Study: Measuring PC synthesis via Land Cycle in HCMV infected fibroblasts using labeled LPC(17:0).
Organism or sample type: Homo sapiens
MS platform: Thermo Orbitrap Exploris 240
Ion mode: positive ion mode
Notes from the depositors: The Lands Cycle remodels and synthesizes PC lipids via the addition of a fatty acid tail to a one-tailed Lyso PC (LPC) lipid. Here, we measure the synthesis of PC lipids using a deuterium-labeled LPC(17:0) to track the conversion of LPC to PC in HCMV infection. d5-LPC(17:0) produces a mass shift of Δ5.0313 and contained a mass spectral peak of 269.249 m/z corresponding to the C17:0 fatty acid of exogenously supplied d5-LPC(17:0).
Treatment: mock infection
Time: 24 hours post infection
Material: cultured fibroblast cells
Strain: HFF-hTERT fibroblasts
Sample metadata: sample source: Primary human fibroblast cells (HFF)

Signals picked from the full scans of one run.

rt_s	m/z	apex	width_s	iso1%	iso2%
790	779.6668	1.1e5	6	69	-
790	916.7795	7.3e4	3	-	-
790	915.7766	7.2e4	3	-	-
790	926.8520	4.9e4	7	-	-
791	774.7115	2.6e5	6	65	-
791	1043.9759	2.1e5	10	-	-
791	914.8526	6.8e4	5	63	-
791	703.6356	1.4e5	4	45	-
791	963.8342	1.1e5	11	84	-
791	782.7743	7.3e4	3	-	-
791	499.4357	4.6e4	7	-	-
792	1008.8944	9.0e4	12	82	-
792	999.8124	5.0e4	4	90	-
793	958.8788	5.9e5	13	72	-
793	948.9306	4.5e5	6	66	27
793	864.8367	4.2e5	6	71	19
793	1042.9726	2.6e5	10	-	-
793	994.8574	2.5e5	6	86	33
793	869.7918	2.2e5	5	52	-
793	925.8179	1.5e5	7	67	-
793	1078.9518	1.4e5	6	105	27
793	1458.2747	8.2e4	21	-	-
793	1092.9885	6.7e4	7	59	-
793	935.9176	5.9e4	6	-	-
793	906.8832	4.7e4	5	-	-
793	1379.1368	4.6e4	24	-	-
794	1004.9567	4.1e5	6	85	25
794	894.8264	1.1e5	5	62	-
794	745.6254	1.0e5	6	57	-
794	1044.9792	9.0e4	8	-	-
795	369.3515	5.5e5	5	29	-
795	794.7741	9.8e4	5	65	-
795	1054.7959	8.9e4	4	105	-
795	766.7427	8.0e4	4	-	-
795	996.8939	5.7e4	11	-	-
795	1373.1778	2.3e5	19	71	-
795	1457.2714	7.5e4	21	-	-
795	762.7114	6.6e4	3	-	-
795	1000.9255	5.2e4	11	-	-
796	800.7269	6.1e4	3	-	-
797	1034.9097	5.4e4	12	77	-
798	946.8787	4.0e5	7	67	-
798	1030.9725	2.4e5	7	68	35
798	920.8415	1.9e5	6	56	-
798	890.8520	9.7e4	7	49	-
798	1459.2828	8.3e4	16	81	-
798	902.8512	6.3e4	3	-	-
798	925.7967	5.9e4	7	-	-
798	986.9451	4.9e4	4	-	-
799	970.8575	1.6e5	5	77	26
799	1004.9357	1.0e5	6	81	-
799	951.8339	9.4e4	7	62	-
799	974.9463	6.4e4	7	78	-
800	1375.1903	1.5e5	20	88	37
800	1054.9513	1.2e5	5	55	-
800	989.8493	6.1e4	9	79	-
800	750.7116	4.7e5	6	49	14
800	857.7920	3.6e5	5	50	-
800	834.8054	3.3e5	6	69	25
800	922.9147	1.5e5	6	82	-
800	1068.9886	1.4e5	7	68	34
800	894.8834	8.6e4	4	-	-
800	771.6407	6.8e4	4	-	-
800	820.7897	4.8e4	3	-	-
801	913.8179	3.4e5	5	71	21
801	755.6669	3.1e5	6	63	17
801	579.5708	5.2e4	5	-	-
801	1380.1451	4.5e4	16	87	-
802	978.9415	2.2e5	6	68	25
802	972.8943	1.7e5	13	-	-
802	996.8734	1.4e5	7	78	27
802	929.7920	8.8e4	4	-	-
803	1056.9882	9.0e4	10	77	-
803	1080.9669	7.1e4	7	75	-
804	1030.9509	5.8e4	5	73	-
805	934.8783	5.1e5	7	72	20
805	962.9458	1.5e5	6	57	-
805	973.8977	1.5e5	12	-	-
805	1092.3055	1.2e5	5	107	-
805	883.8076	8.3e4	5	57	-
805	1095.0046	6.0e4	7	95	-
805	1018.9725	3.3e5	6	67	28
805	878.8522	1.4e5	6	51	-
805	939.8339	1.2e5	6	72	-
805	946.8580	1.0e5	7	48	-
805	1010.9097	1.0e5	11	61	-
808	743.6673	7.6e4	4	-	-
808	738.7118	7.6e4	4	-	-
808	822.8055	6.7e4	5	-	-
809	781.6824	4.0e5	5	66	18
809	797.6562	1.1e5	4	51	-
809	846.8050	9.5e4	4	66	-
809	860.8206	5.7e5	4	56	23
809	1044.9879	4.0e5	6	76	24
809	965.8496	1.3e5	7	74	37
809	818.7740	8.4e4	4	-	-
809	916.8677	7.1e4	4	-	-
809	1002.9414	5.7e4	7	71	-
809	803.7375	5.7e4	3	-	-
809	341.3049	4.8e4	25	-	-
810	998.9098	9.6e4	7	57	-
811	209.1172	5.9e5	185	-	-
811	1402.2126	1.4e5	21	-	-
811	1083.0038	5.0e4	5	97	-
812	936.9297	4.8e4	3	-	-
813	986.9101	4.6e5	12	-	-
813	950.9462	2.2e5	5	72	26
813	866.8522	2.0e5	5	71	-
813	1071.0043	1.8e5	8	84	36
813	922.8783	1.8e5	5	62	23
813	871.8075	1.2e5	5	54	-
813	928.8325	4.6e4	12	-	-
814	1006.9721	1.3e5	5	61	-
814	991.8653	9.1e4	8	70	-
814	1129.3150	8.9e4	5	137	-
814	764.7282	4.9e4	5	-	-
814	896.8410	8.3e4	5	74	-
815	948.8943	2.5e5	7	73	-
815	1032.9881	1.4e5	7	81	36
815	972.8731	1.1e5	7	73	-
815	1485.3025	7.4e4	21	72	-
815	1056.9671	6.8e4	8	63	-
815	953.8501	6.6e4	5	-	-
815	802.7425	5.2e4	4	-	-
816	1036.9253	5.1e4	7	-	-
817	976.9618	9.4e4	7	78	-
817	892.8680	8.7e4	7	63	-
818	922.8572	4.6e5	5	81	29
818	927.8122	1.7e5	4	60	-
818	897.8231	4.8e4	3	-	-
819	1006.9511	2.5e5	5	79	30
819	731.6672	7.5e4	4	-	-
819	1059.0041	2.1e5	4	83	33
819	1401.2093	1.5e5	21	-	-
819	1487.3135	6.1e4	16	69	-
819	810.8058	6.1e4	3	-	-
819	998.8890	5.8e4	9	76	-
819	681.4832	4.9e4	48	-	-
820	974.9100	3.2e5	7	69	25
820	1403.2209	1.5e5	17	72	38
820	779.7376	1.1e5	4	-	-
820	979.8667	6.9e4	4	-	-
820	808.7895	6.7e4	4	-	-
820	1097.0200	6.6e4	8	67	-
820	918.8836	5.9e4	7	-	-
820	1408.1763	5.9e4	14	59	-
820	1002.9773	5.9e4	6	78	-
820	1016.9565	4.8e4	5	-	-
821	948.8731	5.7e5	6	67	28
821	1032.9668	2.9e5	6	77	32
821	822.8052	2.8e5	5	65	18
821	773.6563	2.6e5	5	54	-
821	794.7740	2.2e5	5	57	-
821	953.8285	1.4e5	5	59	-
821	1493.3804	9.8e4	3	-	-
821	649.5916	7.0e4	6	-	-
821	825.6699	5.0e4	3	-	-
821	990.9204	4.8e4	4	-	-
823	1012.9245	1.2e5	9	78	-
823	834.8053	7.4e4	6	-	-
823	1018.9511	5.6e4	5	80	-
823	931.8500	4.6e4	21	-	-
823	964.9615	9.8e4	3	69	-
823	1165.8243	7.3e4	3	150	-
824	936.8942	1.6e5	6	71	22
824	880.8679	9.5e4	4	49	-
824	1020.9881	9.4e4	4	57	-
824	1000.9255	8.8e4	7	58	-
824	885.8230	5.4e4	3	-	-
825	848.8207	5.5e4	6	-	-
826	778.7428	3.5e5	5	61	19
826	862.8363	2.8e5	6	63	22
827	783.6981	2.4e5	7	64	26
827	974.8891	8.0e4	7	74	-
827	910.8561	6.7e4	3	-	-
827	906.8833	6.3e4	4	69	-
827	799.6719	5.3e4	4	61	-
827	990.9775	5.2e4	6	-	-
828	962.9102	3.3e5	7	72	23
828	1047.0038	2.1e5	6	62	29
829	967.8660	9.3e4	6	-	-
829	1038.9411	4.9e4	12	90	-
829	941.8309	4.6e4	3	-	-
830	936.8729	1.1e5	6	82	-
830	1020.9671	9.5e4	4	64	-
830	1430.2437	9.4e4	26	-	-
831	1073.0200	2.3e5	7	63	36
831	550.2175	4.6e4	12	-	-
832	993.8808	9.5e4	7	67	-
832	1202.8345	5.2e4	3	224	-
833	988.9259	3.8e5	7	72	28
833	771.6982	1.1e5	5	50	-
833	766.7427	1.0e5	5	61	-
834	850.8360	1.0e5	5	74	-
834	1099.0359	9.6e4	6	88	36
834	1000.9044	6.2e4	6	79	-
835	1014.9412	1.4e5	7	89	28
835	1429.2400	9.8e4	26	-	-
835	978.9775	6.8e4	4	-	-
835	1035.0034	5.8e4	4	-	-
